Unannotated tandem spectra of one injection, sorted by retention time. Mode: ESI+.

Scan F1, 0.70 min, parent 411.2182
peak_mz: 245.095, 247.110, 261.119, 262.150, 268.168, 269.161, 276.158, 294.155, 299.169, 300.154, 301.185, 304.168, 306.154, 309.163, 310.173, 311.130, 311.182, 312.188, 314.169, 323.182, 340.210, 357.701, 363.176, 366.691, 368.203, 380.154, 380.210, 409.219
I: 27, 33, 21, 36, 32, 22, 23, 48, 24, 26, 41, 40, 23, 44, 28, 22, 100, 29, 27, 24, 41, 26, 23, 30, 72, 21, 26, 75

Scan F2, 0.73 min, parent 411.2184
peak_mz: 245.095, 246.101, 247.111, 260.158, 262.151, 266.163, 268.167, 294.156, 304.172, 309.163, 310.172, 311.182, 314.169, 315.169, 318.165, 323.184, 324.186, 338.181, 339.177, 340.209, 353.195, 357.176, 366.694, 368.205, 379.177, 380.236, 409.198, 411.219
I: 21, 20, 19, 25, 36, 19, 24, 32, 24, 27, 18, 100, 18, 20, 21, 20, 19, 21, 23, 28, 26, 25, 24, 65, 18, 27, 25, 22

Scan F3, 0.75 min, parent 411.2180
peak_mz: 233.132, 238.145, 245.099, 262.151, 268.128, 268.166, 272.137, 281.159, 283.187, 285.156, 293.170, 294.156, 297.672, 300.156, 304.171, 304.672, 309.162, 311.183, 312.186, 318.166, 318.184, 323.183, 325.151, 340.209, 351.177, 358.181, 368.203, 409.220
I: 21, 20, 20, 25, 21, 28, 20, 22, 19, 19, 24, 28, 20, 33, 34, 25, 41, 100, 31, 20, 22, 24, 20, 28, 20, 28, 57, 25

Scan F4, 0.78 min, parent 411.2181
peak_mz: 241.129, 245.097, 254.160, 260.161, 268.129, 268.164, 269.160, 283.188, 294.156, 300.156, 301.150, 304.167, 309.158, 309.664, 311.181, 314.172, 318.167, 323.183, 338.180, 340.208, 351.177, 352.698, 353.181, 357.177, 368.204, 369.207, 378.219, 380.239
I: 22, 23, 22, 24, 37, 39, 47, 23, 52, 39, 33, 44, 31, 37, 100, 29, 40, 50, 28, 42, 27, 23, 23, 28, 60, 29, 24, 26

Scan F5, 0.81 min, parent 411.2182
peak_mz: 238.141, 254.160, 268.129, 268.167, 269.163, 276.159, 283.185, 285.154, 290.159, 293.172, 294.157, 300.156, 301.152, 309.161, 310.171, 311.183, 314.169, 340.208, 357.176, 360.196, 363.174, 368.202, 369.204, 380.241, 381.218, 409.221
I: 15, 13, 21, 21, 13, 36, 20, 13, 14, 14, 33, 37, 25, 19, 17, 100, 24, 21, 24, 14, 13, 52, 27, 19, 13, 16

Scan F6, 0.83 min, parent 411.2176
peak_mz: 244.128, 260.159, 268.167, 269.159, 276.159, 283.190, 285.154, 294.158, 300.154, 301.186, 304.169, 309.162, 309.664, 310.173, 311.183, 312.184, 318.167, 323.181, 340.208, 341.212, 352.194, 357.175, 363.178, 368.204, 369.206, 378.184, 380.204
I: 20, 18, 28, 16, 22, 13, 17, 28, 23, 23, 26, 50, 14, 22, 100, 14, 23, 25, 29, 14, 16, 27, 19, 64, 15, 17, 15

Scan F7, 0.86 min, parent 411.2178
peak_mz: 241.130, 267.153, 268.132, 268.167, 276.143, 276.161, 285.155, 293.171, 294.156, 300.155, 304.170, 309.161, 311.182, 318.167, 323.185, 338.182, 340.209, 351.176, 352.694, 357.178, 366.693, 368.203, 369.209, 380.209, 380.240
I: 17, 28, 16, 27, 21, 23, 24, 22, 46, 37, 29, 52, 100, 27, 21, 30, 23, 24, 26, 33, 18, 50, 18, 16, 25

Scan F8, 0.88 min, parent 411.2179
peak_mz: 244.129, 260.161, 267.157, 268.127, 268.165, 269.163, 276.141, 283.187, 293.170, 294.155, 295.160, 298.177, 300.155, 304.168, 309.161, 311.182, 312.183, 317.184, 318.166, 323.180, 340.209, 351.179, 357.176, 368.204, 369.187, 369.211, 380.238, 411.212
I: 23, 27, 26, 30, 38, 24, 22, 23, 21, 49, 19, 19, 61, 40, 66, 100, 39, 22, 27, 33, 46, 19, 45, 76, 25, 22, 25, 20

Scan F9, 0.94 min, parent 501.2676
peak_mz: 244.129, 256.166, 284.123, 284.160, 285.163, 299.135, 301.150, 302.155, 302.169, 327.203, 338.182, 341.181, 373.208, 374.211, 384.223, 398.682, 400.218, 410.199, 412.218, 416.224, 455.235, 498.339, 499.263, 499.295, 499.341
I: 5, 10, 4, 46, 9, 13, 32, 5, 5, 3, 4, 4, 100, 20, 18, 4, 4, 3, 9, 17, 4, 10, 7, 10, 3

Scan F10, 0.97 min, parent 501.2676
peak_mz: 244.128, 256.165, 270.192, 284.123, 284.160, 285.164, 299.135, 301.150, 302.155, 341.182, 355.197, 373.208, 374.211, 384.224, 385.226, 412.218, 416.224, 483.255, 498.339, 499.260, 499.292, 499.343
I: 5, 10, 3, 5, 42, 7, 13, 24, 3, 5, 4, 100, 22, 17, 5, 12, 12, 3, 9, 5, 7, 4

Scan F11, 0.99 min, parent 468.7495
peak_mz: 254.151, 260.124, 267.136, 268.129, 279.133, 284.124, 290.157, 301.152, 315.165, 325.193, 325.695, 368.202, 410.751, 411.237, 430.193, 436.253, 437.255, 438.228, 453.258, 455.261, 457.230, 460.245, 464.222, 465.246, 466.231
I: 14, 100, 15, 13, 31, 12, 16, 14, 18, 12, 18, 13, 15, 13, 15, 15, 15, 12, 36, 13, 13, 14, 13, 14, 17

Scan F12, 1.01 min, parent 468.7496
peak_mz: 242.114, 251.149, 255.144, 256.129, 260.124, 261.127, 268.129, 270.145, 274.140, 279.133, 284.159, 286.141, 290.156, 315.166, 325.192, 350.214, 359.171, 407.697, 410.752, 436.254, 442.242, 452.225, 453.256, 454.228, 454.259, 464.223, 466.233, 467.225
I: 14, 15, 16, 13, 100, 18, 20, 15, 15, 32, 16, 13, 18, 29, 16, 14, 21, 16, 15, 30, 24, 14, 52, 17, 15, 19, 16, 21

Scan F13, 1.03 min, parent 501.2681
peak_mz: 254.150, 256.165, 284.160, 285.163, 299.134, 301.150, 325.187, 329.182, 330.185, 373.208, 374.211, 384.224, 396.259, 400.218, 412.218, 416.224, 498.339, 499.265, 499.289
I: 15, 7, 31, 7, 8, 7, 4, 100, 14, 60, 11, 7, 3, 6, 9, 8, 7, 3, 4

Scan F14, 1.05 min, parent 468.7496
peak_mz: 242.114, 244.166, 260.124, 270.148, 279.134, 300.154, 315.165, 325.192, 336.125, 339.195, 359.172, 373.203, 382.207, 399.199, 407.697, 416.224, 424.228, 436.228, 436.255, 437.256, 442.240, 453.255, 454.231, 454.262, 459.744, 466.231, 467.224
I: 17, 13, 100, 29, 41, 14, 37, 29, 19, 18, 19, 14, 19, 16, 20, 29, 19, 13, 34, 15, 33, 48, 21, 16, 20, 21, 21

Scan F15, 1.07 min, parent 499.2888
peak_mz: 254.150, 256.165, 284.161, 299.135, 325.188, 329.182, 330.185, 331.162, 373.208, 374.212, 384.223, 400.219, 412.220, 416.225
I: 12, 4, 15, 4, 3, 100, 15, 4, 36, 5, 7, 4, 5, 6

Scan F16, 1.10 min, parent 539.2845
peak_mz: 250.119, 268.130, 269.131, 272.161, 297.155, 322.189, 325.150, 326.153, 339.203, 367.198, 373.172, 385.208, 386.210, 387.211, 416.226, 422.204, 438.197, 470.223, 482.260, 483.262, 493.276, 521.270, 522.271, 535.250, 536.284, 536.781, 537.280, 539.284
I: 6, 12, 2, 4, 3, 2, 26, 5, 3, 3, 4, 49, 12, 2, 2, 6, 2, 3, 20, 5, 2, 12, 4, 2, 2, 3, 4, 100

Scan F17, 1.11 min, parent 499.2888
peak_mz: 254.150, 256.165, 284.161, 299.135, 325.187, 329.182, 330.185, 331.161, 373.208, 374.211, 384.224, 412.219, 416.225, 497.273
I: 14, 5, 18, 6, 4, 100, 16, 6, 43, 6, 7, 4, 10, 4

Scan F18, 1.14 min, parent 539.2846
peak_mz: 250.119, 255.144, 268.130, 269.132, 272.162, 297.156, 325.151, 326.154, 339.203, 367.198, 373.171, 385.208, 386.211, 416.224, 422.203, 423.206, 438.199, 440.213, 470.224, 482.261, 483.262, 493.275, 521.271, 522.273, 536.282, 536.778, 537.282, 539.285
I: 6, 2, 12, 2, 3, 2, 20, 4, 3, 2, 5, 48, 9, 3, 6, 2, 2, 2, 4, 19, 5, 2, 11, 4, 3, 3, 5, 100

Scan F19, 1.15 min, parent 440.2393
peak_mz: 250.156, 255.144, 268.131, 268.166, 270.144, 272.173, 278.148, 284.123, 285.087, 285.156, 286.147, 297.192, 312.167, 325.151, 325.188, 329.189, 341.145, 368.193, 369.188, 382.209, 398.203, 399.197, 411.726, 416.225, 417.227, 425.215, 426.216, 431.724
I: 24, 19, 11, 19, 10, 12, 47, 18, 8, 10, 10, 9, 18, 8, 28, 17, 8, 14, 16, 10, 8, 25, 11, 100, 15, 40, 9, 14

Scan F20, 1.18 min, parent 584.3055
peak_mz: 260.160, 268.129, 284.160, 325.150, 326.154, 341.181, 410.239, 411.241, 412.218, 414.197, 414.234, 430.229, 431.231, 438.234, 439.237, 440.241, 488.764, 527.282, 528.284, 566.292, 584.303
I: 4, 6, 5, 17, 3, 5, 27, 6, 2, 5, 3, 31, 7, 76, 18, 2, 3, 12, 3, 5, 100

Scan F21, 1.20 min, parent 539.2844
peak_mz: 250.119, 268.129, 272.161, 288.083, 325.150, 326.153, 327.176, 339.202, 350.193, 367.197, 373.172, 385.208, 386.210, 399.198, 416.224, 417.227, 422.204, 438.198, 470.225, 482.260, 483.264, 521.271, 522.271, 535.251, 536.283, 536.779, 537.281, 539.285
I: 4, 10, 3, 4, 23, 4, 2, 3, 4, 3, 10, 44, 9, 3, 16, 3, 5, 2, 4, 20, 4, 12, 3, 2, 2, 3, 3, 100

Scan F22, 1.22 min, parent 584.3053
peak_mz: 260.161, 268.129, 284.160, 325.150, 326.153, 341.181, 410.239, 411.242, 414.198, 415.201, 420.225, 430.229, 431.232, 438.234, 439.237, 488.764, 527.281, 528.285, 566.292, 584.304
I: 3, 5, 4, 14, 3, 4, 27, 6, 10, 3, 3, 30, 7, 78, 17, 3, 12, 3, 5, 100

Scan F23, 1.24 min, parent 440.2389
peak_mz: 250.155, 255.145, 268.166, 278.148, 284.124, 285.156, 300.118, 303.176, 310.150, 312.167, 325.186, 327.178, 329.191, 356.193, 362.175, 368.193, 369.186, 382.209, 390.685, 398.210, 399.198, 400.201, 411.726, 416.225, 417.227, 425.214, 426.214, 433.228
I: 10, 6, 4, 11, 4, 4, 5, 4, 7, 6, 8, 9, 8, 6, 9, 4, 7, 4, 4, 4, 22, 5, 4, 100, 15, 19, 4, 5

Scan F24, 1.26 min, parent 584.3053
peak_mz: 260.161, 268.129, 284.160, 325.150, 326.154, 341.181, 410.239, 411.242, 412.219, 414.198, 415.200, 430.229, 431.232, 438.234, 439.237, 527.281, 528.285, 566.292, 567.278, 584.304
I: 2, 5, 4, 13, 3, 4, 25, 6, 2, 21, 5, 29, 7, 75, 16, 10, 3, 4, 3, 100

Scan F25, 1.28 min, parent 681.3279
peak_mz: 357.177, 416.195, 416.697, 417.195, 446.203, 454.229, 454.714, 455.230, 497.221, 497.723, 503.241, 503.742, 513.241, 559.764, 560.266, 578.248, 584.277, 588.275, 588.776, 590.277, 624.298, 636.802, 641.299, 672.321, 672.822, 678.322, 679.388, 681.326
I: 26, 51, 17, 5, 6, 53, 11, 12, 26, 9, 21, 11, 11, 13, 8, 9, 9, 13, 8, 9, 10, 5, 19, 11, 8, 5, 61, 100

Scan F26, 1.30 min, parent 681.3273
peak_mz: 357.176, 358.179, 369.680, 416.195, 416.696, 454.229, 454.714, 455.230, 497.221, 503.240, 503.741, 511.249, 513.240, 559.764, 560.265, 578.248, 584.278, 588.274, 588.776, 624.297, 636.800, 641.299, 642.301, 672.320, 672.821, 678.320, 679.387, 681.325
I: 26, 5, 6, 28, 10, 56, 10, 12, 15, 22, 10, 5, 11, 15, 8, 6, 9, 14, 9, 9, 6, 19, 6, 10, 9, 7, 33, 100

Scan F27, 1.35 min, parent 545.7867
peak_mz: 242.113, 260.124, 261.127, 299.171, 311.182, 318.166, 352.695, 357.687, 366.693, 367.194, 367.695, 368.202, 373.171, 395.203, 395.704, 402.229, 402.731, 416.227, 416.727, 430.740, 431.240, 444.737, 445.239, 456.245, 465.256, 536.779, 537.280, 545.785
I: 10, 100, 9, 8, 18, 11, 9, 8, 96, 40, 11, 16, 10, 25, 10, 41, 14, 20, 7, 14, 8, 21, 11, 21, 15, 17, 8, 22

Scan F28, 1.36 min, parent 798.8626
peak_mz: 272.124, 414.233, 442.229, 454.229, 542.748, 543.248, 551.754, 552.255, 552.756, 623.774, 632.780, 633.282, 633.783, 634.284, 636.806, 637.308, 637.810, 708.827, 713.807, 714.309, 714.809, 715.309, 717.833, 718.335, 718.835, 795.398, 796.396, 798.863
I: 8, 5, 19, 4, 10, 4, 100, 46, 13, 5, 68, 37, 12, 4, 15, 13, 4, 4, 69, 47, 18, 6, 30, 21, 8, 13, 7, 19

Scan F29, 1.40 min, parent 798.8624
peak_mz: 272.124, 414.235, 442.229, 443.231, 454.229, 542.748, 543.248, 551.753, 552.255, 552.756, 623.775, 632.780, 633.281, 633.783, 636.806, 637.308, 637.809, 654.834, 713.806, 714.308, 714.809, 715.309, 717.833, 718.334, 718.836, 795.396, 796.386, 798.870
I: 9, 5, 21, 5, 8, 9, 6, 100, 45, 14, 5, 69, 36, 15, 18, 14, 5, 5, 72, 46, 19, 5, 30, 25, 10, 16, 14, 44

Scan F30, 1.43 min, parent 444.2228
peak_mz: 318.145, 328.194, 329.193, 380.192, 380.694, 425.214, 426.216, 442.240
I: 7, 3, 6, 22, 7, 17, 3, 100

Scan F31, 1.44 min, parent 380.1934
peak_mz: 244.166, 245.129, 245.170, 249.099, 251.149, 254.161, 255.113, 255.146, 259.074, 264.134, 269.160, 277.086, 279.133, 280.136, 281.150, 286.167, 292.130, 294.156, 310.140, 311.182, 326.180, 328.165, 341.681, 342.181, 355.206, 360.192, 378.174, 380.193
I: 100, 11, 12, 11, 13, 17, 12, 8, 52, 66, 12, 25, 79, 12, 12, 19, 16, 9, 19, 8, 11, 21, 29, 12, 8, 10, 8, 8

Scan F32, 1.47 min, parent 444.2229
peak_mz: 290.150, 318.144, 329.193, 380.192, 380.694, 425.214, 442.240
I: 3, 8, 5, 22, 7, 17, 100

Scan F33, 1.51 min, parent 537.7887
peak_mz: 242.113, 260.124, 261.126, 310.168, 310.670, 311.181, 331.160, 332.163, 344.697, 358.695, 359.196, 359.699, 368.203, 387.205, 387.707, 394.231, 394.732, 408.228, 408.729, 422.742, 436.739, 456.244, 465.256, 528.782, 529.282, 535.281, 536.283, 537.787
I: 10, 100, 10, 29, 9, 19, 69, 13, 10, 89, 41, 11, 15, 24, 12, 38, 17, 16, 11, 14, 14, 23, 16, 11, 8, 10, 8, 14

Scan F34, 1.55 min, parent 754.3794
peak_mz: 343.197, 499.292, 501.265, 583.319, 592.324, 592.826, 593.327, 593.828, 646.334, 655.340, 655.841, 673.350, 673.852, 683.382, 684.384, 754.377
I: 3, 5, 12, 3, 100, 61, 19, 4, 5, 8, 5, 10, 7, 34, 8, 33

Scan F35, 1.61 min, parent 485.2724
peak_mz: 254.150, 311.171, 329.182, 330.184
I: 11, 4, 100, 11

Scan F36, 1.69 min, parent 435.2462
peak_mz: 253.166, 284.160, 288.203, 301.186, 345.224, 350.193, 350.694, 351.195, 398.238, 412.182
I: 3, 6, 13, 3, 12, 100, 25, 4, 5, 4

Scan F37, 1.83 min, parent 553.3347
peak_mz: 244.129, 245.113, 245.132, 283.144, 292.201, 310.212, 342.195, 343.197, 344.200, 385.208, 407.264, 440.249, 553.333
I: 72, 15, 8, 7, 2, 11, 3, 15, 2, 5, 4, 8, 100

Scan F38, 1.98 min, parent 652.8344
peak_mz: 268.129, 302.171, 303.173, 325.150, 329.156, 375.679, 386.178, 399.223, 400.226, 404.190, 411.215, 453.723, 454.225, 456.244, 457.247, 481.276, 483.230, 488.253, 488.754, 502.250, 502.752, 558.774, 559.275, 587.285, 587.785, 643.827, 644.328, 652.832
I: 4, 26, 4, 5, 4, 4, 5, 100, 15, 4, 5, 12, 6, 53, 10, 3, 6, 6, 4, 18, 10, 6, 4, 6, 4, 4, 4, 21

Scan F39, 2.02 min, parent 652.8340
peak_mz: 268.129, 302.171, 325.150, 329.156, 375.679, 386.177, 399.223, 400.226, 404.190, 411.216, 438.233, 439.726, 453.723, 454.225, 456.244, 457.247, 483.229, 488.253, 502.250, 502.751, 503.253, 558.774, 559.275, 587.285, 587.786, 643.826, 644.328, 652.832
I: 4, 28, 4, 5, 4, 5, 100, 16, 3, 6, 3, 3, 11, 6, 54, 10, 6, 6, 17, 11, 4, 5, 3, 6, 5, 5, 4, 25

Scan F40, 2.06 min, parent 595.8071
peak_mz: 270.145, 272.124, 358.201, 399.721, 400.222, 408.726, 414.233, 432.244, 433.247, 484.755, 485.256, 485.756, 493.760, 494.262, 494.763, 495.264, 527.281, 537.265, 553.296, 555.276
I: 3, 19, 6, 15, 7, 4, 5, 36, 6, 28, 12, 5, 100, 52, 17, 3, 3, 5, 5, 8

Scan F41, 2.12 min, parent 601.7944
peak_mz: 260.124, 284.160, 355.160, 359.192, 360.195, 373.171, 374.174, 392.216, 547.261
I: 6, 4, 4, 22, 3, 100, 13, 4, 6

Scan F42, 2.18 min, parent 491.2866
peak_mz: 249.098, 261.123, 263.138, 264.142, 268.129, 270.108, 279.134, 283.143, 284.146, 302.151, 302.171, 303.172, 311.138, 320.159, 325.150, 326.206, 327.210, 328.221, 329.149, 339.201, 360.191, 396.225, 399.221, 400.226, 456.241, 457.244, 489.243, 489.267
I: 10, 32, 65, 14, 12, 9, 23, 82, 14, 9, 32, 9, 10, 9, 15, 100, 15, 36, 20, 9, 11, 9, 30, 12, 21, 10, 13, 22

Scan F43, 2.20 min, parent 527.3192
peak_mz: 268.165, 302.170, 343.197, 344.200
I: 16, 3, 100, 14

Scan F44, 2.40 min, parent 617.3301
peak_mz: 280.166, 284.160, 298.176, 299.179, 320.160, 321.163, 358.212, 415.218, 417.249, 418.252, 427.234, 445.244, 446.247, 488.250, 517.760, 518.261, 617.328
I: 10, 4, 69, 9, 29, 5, 4, 5, 37, 9, 5, 100, 24, 3, 6, 3, 23

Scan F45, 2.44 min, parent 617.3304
peak_mz: 263.140, 279.134, 280.165, 283.176, 284.160, 288.156, 298.175, 299.179, 302.170, 316.186, 320.160, 321.162, 332.160, 358.211, 373.170, 417.248, 418.253, 427.233, 445.243, 446.247, 517.760, 528.312, 529.315, 613.315, 613.355, 614.326, 615.340, 617.328
I: 9, 10, 13, 7, 7, 5, 85, 13, 7, 7, 42, 7, 5, 8, 6, 48, 13, 7, 100, 28, 10, 35, 11, 5, 5, 5, 9, 35

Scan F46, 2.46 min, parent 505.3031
peak_mz: 249.159, 250.164, 257.186, 258.141, 261.159, 263.139, 268.165, 270.109, 272.160, 277.117, 277.155, 278.156, 279.170, 286.141, 302.170, 303.174, 306.144, 316.128, 320.159, 340.188, 341.184, 342.240, 351.695, 374.207, 392.179, 405.213, 501.267, 503.280
I: 96, 16, 8, 8, 9, 18, 8, 12, 29, 20, 38, 9, 9, 15, 100, 14, 9, 19, 10, 10, 21, 14, 9, 8, 12, 9, 11, 10

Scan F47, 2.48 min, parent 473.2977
peak_mz: 245.186, 263.139, 264.142, 268.165, 286.177, 300.191, 302.149, 303.152, 315.164, 320.159, 324.190, 326.206, 328.196, 342.202, 343.206, 356.217, 357.176, 359.170, 360.191, 361.194, 364.185, 365.220, 374.228, 409.281, 437.275, 438.280, 471.261, 471.292
I: 15, 48, 5, 7, 4, 5, 23, 8, 4, 8, 12, 10, 5, 21, 8, 8, 7, 7, 100, 22, 6, 5, 7, 8, 6, 5, 5, 15

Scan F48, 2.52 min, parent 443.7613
peak_mz: 249.159, 256.153, 258.155, 263.139, 301.154, 302.158, 305.186, 306.684, 310.211, 315.145, 315.689, 316.191, 318.181, 326.207, 327.209, 328.222, 329.226, 329.685, 342.238, 343.241, 357.179, 364.217, 372.234, 386.251, 397.218, 414.245, 415.247, 441.307
I: 11, 25, 23, 26, 74, 11, 14, 17, 40, 13, 50, 22, 15, 10, 20, 86, 17, 15, 56, 14, 16, 16, 35, 14, 15, 100, 23, 31

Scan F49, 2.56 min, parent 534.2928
peak_mz: 267.134, 277.118, 346.176, 364.186, 365.189
I: 23, 3, 10, 100, 19

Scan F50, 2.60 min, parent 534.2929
peak_mz: 267.134, 268.137, 277.118, 320.160, 346.175, 364.186, 365.189
I: 24, 4, 4, 4, 11, 100, 21

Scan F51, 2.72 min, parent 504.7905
peak_mz: 263.139, 279.134, 302.149, 307.176, 311.206, 325.186, 326.190, 329.181, 339.202, 340.205, 342.203, 353.181, 356.219, 371.191, 393.249, 410.276, 422.239, 438.270, 439.273, 440.249, 450.234, 451.219, 455.286, 468.244, 469.247, 470.251, 484.277
I: 4, 4, 3, 8, 4, 21, 4, 5, 57, 11, 4, 4, 8, 9, 4, 10, 4, 23, 7, 10, 5, 4, 7, 100, 23, 4, 3

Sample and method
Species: Fungus (unidentified, possibly Aspergillus)
Setting: brine lake
